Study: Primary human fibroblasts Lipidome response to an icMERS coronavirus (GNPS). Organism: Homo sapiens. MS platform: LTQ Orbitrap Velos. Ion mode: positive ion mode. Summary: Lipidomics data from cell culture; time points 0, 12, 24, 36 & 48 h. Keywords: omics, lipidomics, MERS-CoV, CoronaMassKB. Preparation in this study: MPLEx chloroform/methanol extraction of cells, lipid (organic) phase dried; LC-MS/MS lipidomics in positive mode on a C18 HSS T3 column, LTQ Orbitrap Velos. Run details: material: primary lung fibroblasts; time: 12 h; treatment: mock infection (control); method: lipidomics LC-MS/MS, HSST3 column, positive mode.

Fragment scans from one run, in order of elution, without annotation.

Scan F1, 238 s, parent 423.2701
mz=123.0924; rel=5
mz=175.1182; rel=3
mz=223.1295; rel=3
mz=239.1177; rel=4
mz=278.2019; rel=4
mz=309.2979; rel=2
mz=313.2234; rel=2
mz=321.2811; rel=3
mz=325.2499; rel=4
mz=340.2967; rel=3
mz=345.3125; rel=6
mz=349.3366; rel=4
mz=359.3506; rel=3
mz=360.2365; rel=3
mz=361.3707; rel=3
mz=363.2871; rel=12
mz=365.3067; rel=10
mz=377.2212; rel=6
mz=379.2900; rel=7
mz=387.3435; rel=11
mz=391.2120; rel=12
mz=395.4597; rel=3
mz=405.2880; rel=69
mz=406.3207; rel=13
mz=414.7864; rel=100

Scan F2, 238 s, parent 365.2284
mz=90.9543; rel=19
mz=106.8943; rel=23
mz=128.0752; rel=17
mz=140.1394; rel=19
mz=151.0724; rel=89
mz=165.0826; rel=25
mz=183.0982; rel=57
mz=186.0871; rel=22
mz=188.1182; rel=19
mz=195.0979; rel=100
mz=230.2148; rel=19
mz=230.7466; rel=20
mz=250.0871; rel=21
mz=270.9188; rel=21
mz=287.9705; rel=20
mz=305.1748; rel=26
mz=307.1144; rel=43
mz=307.1520; rel=29

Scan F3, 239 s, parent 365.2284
mz=170.1086; rel=5
mz=183.1246; rel=10
mz=193.1724; rel=5
mz=195.1677; rel=5
mz=205.1640; rel=7
mz=219.1511; rel=5
mz=221.1696; rel=5
mz=226.8811; rel=11
mz=233.1621; rel=9
mz=251.1876; rel=7
mz=261.7240; rel=5
mz=268.1508; rel=5
mz=291.2809; rel=5
mz=301.2291; rel=10
mz=302.1761; rel=8
mz=305.2122; rel=13
mz=307.1865; rel=23
mz=308.2833; rel=4
mz=319.3585; rel=18
mz=321.2241; rel=10
mz=329.3141; rel=7
mz=333.2183; rel=16
mz=335.1243; rel=5
mz=336.2286; rel=7
mz=337.3428; rel=5
mz=347.1998; rel=100
mz=348.2622; rel=11
mz=356.3648; rel=12

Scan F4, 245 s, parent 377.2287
mz=165.0891; rel=4
mz=181.1061; rel=7
mz=185.1603; rel=3
mz=197.1596; rel=8
mz=227.1595; rel=7
mz=239.2213; rel=8
mz=243.1530; rel=4
mz=245.2220; rel=4
mz=251.1816; rel=12
mz=261.0031; rel=5
mz=271.1406; rel=4
mz=281.0330; rel=4
mz=289.3275; rel=3
mz=301.3532; rel=13
mz=303.1020; rel=6
mz=305.1358; rel=4
mz=314.1736; rel=4
mz=317.1469; rel=9
mz=319.2237; rel=15
mz=329.2296; rel=10
mz=331.1940; rel=6
mz=332.2725; rel=3
mz=342.3213; rel=4
mz=345.1393; rel=100
mz=349.1656; rel=6
mz=359.2824; rel=43
mz=360.2823; rel=11
mz=368.7505; rel=74

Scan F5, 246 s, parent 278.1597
mz=129.0904; rel=28
mz=130.0837; rel=5
mz=144.1011; rel=5
mz=164.1065; rel=7
mz=171.0646; rel=8
mz=172.0688; rel=9
mz=174.1484; rel=31
mz=177.0897; rel=4
mz=192.1587; rel=100
mz=196.0958; rel=12
mz=231.0026; rel=7
mz=232.1678; rel=6
mz=246.0840; rel=10
mz=248.9676; rel=5
mz=259.9792; rel=5
mz=260.1252; rel=9
mz=260.1620; rel=14
mz=263.0313; rel=31

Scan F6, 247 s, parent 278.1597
mz=115.0157; rel=15
mz=125.0787; rel=5
mz=127.1039; rel=5
mz=128.1295; rel=7
mz=128.9909; rel=19
mz=143.1576; rel=10
mz=146.1029; rel=4
mz=166.9829; rel=4
mz=171.0139; rel=7
mz=172.1050; rel=3
mz=174.0984; rel=11
mz=192.2403; rel=44
mz=202.1314; rel=4
mz=204.2027; rel=17
mz=205.2239; rel=4
mz=215.1558; rel=19
mz=217.2235; rel=3
mz=220.2269; rel=9
mz=225.1895; rel=5
mz=228.0826; rel=4
mz=233.1536; rel=7
mz=237.1519; rel=4
mz=243.1705; rel=41
mz=246.1317; rel=17
mz=250.2940; rel=5
mz=251.2385; rel=4
mz=260.1252; rel=100
mz=261.1050; rel=57

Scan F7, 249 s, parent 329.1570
mz=123.0083; rel=9
mz=125.0331; rel=3
mz=137.0585; rel=28
mz=138.0544; rel=5
mz=165.1054; rel=3
mz=181.0672; rel=17
mz=183.0763; rel=25
mz=195.1046; rel=17
mz=197.1140; rel=29
mz=237.2255; rel=4
mz=239.1927; rel=7
mz=251.0869; rel=3
mz=253.0276; rel=4
mz=255.1619; rel=100
mz=269.2461; rel=4
mz=297.2210; rel=2
mz=311.2030; rel=6
mz=312.2248; rel=4

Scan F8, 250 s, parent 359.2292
mz=100.1117; rel=4
mz=123.0413; rel=100
mz=137.0569; rel=61
mz=139.0722; rel=10
mz=140.1429; rel=6
mz=143.1176; rel=63
mz=151.0725; rel=5
mz=155.0672; rel=4
mz=165.0512; rel=9
mz=179.0677; rel=15
mz=181.0829; rel=9
mz=195.0977; rel=5
mz=197.0778; rel=72
mz=197.1137; rel=11
mz=211.0934; rel=74
mz=221.1507; rel=4
mz=225.1090; rel=4
mz=227.0861; rel=4
mz=253.1039; rel=4
mz=255.1200; rel=20
mz=255.1573; rel=5
mz=267.1199; rel=4
mz=269.1353; rel=8
mz=271.1133; rel=42
mz=271.1523; rel=9
mz=285.1301; rel=39
mz=327.1417; rel=5
mz=327.1786; rel=10

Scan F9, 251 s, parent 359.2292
mz=123.0269; rel=5
mz=137.0830; rel=7
mz=143.0477; rel=100
mz=178.9996; rel=3
mz=197.1123; rel=8
mz=211.0644; rel=11
mz=217.1738; rel=2
mz=255.1817; rel=7
mz=271.1269; rel=21
mz=285.1238; rel=12
mz=299.2023; rel=3
mz=327.2610; rel=5
mz=341.2326; rel=11
mz=342.2386; rel=6

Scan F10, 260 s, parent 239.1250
mz=163.1010; rel=100
mz=207.1656; rel=3
mz=209.1223; rel=23
mz=221.1259; rel=12

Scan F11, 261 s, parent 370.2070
mz=89.0532; rel=4
mz=133.0153; rel=7
mz=177.0595; rel=16
mz=221.0856; rel=6
mz=265.1526; rel=23
mz=353.2184; rel=100
mz=354.0444; rel=2
mz=370.2063; rel=3

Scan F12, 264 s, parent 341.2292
mz=195.0443; rel=34
mz=209.0327; rel=2
mz=267.1112; rel=2
mz=271.1245; rel=100
mz=277.1613; rel=10
mz=309.1578; rel=5
mz=323.1377; rel=2
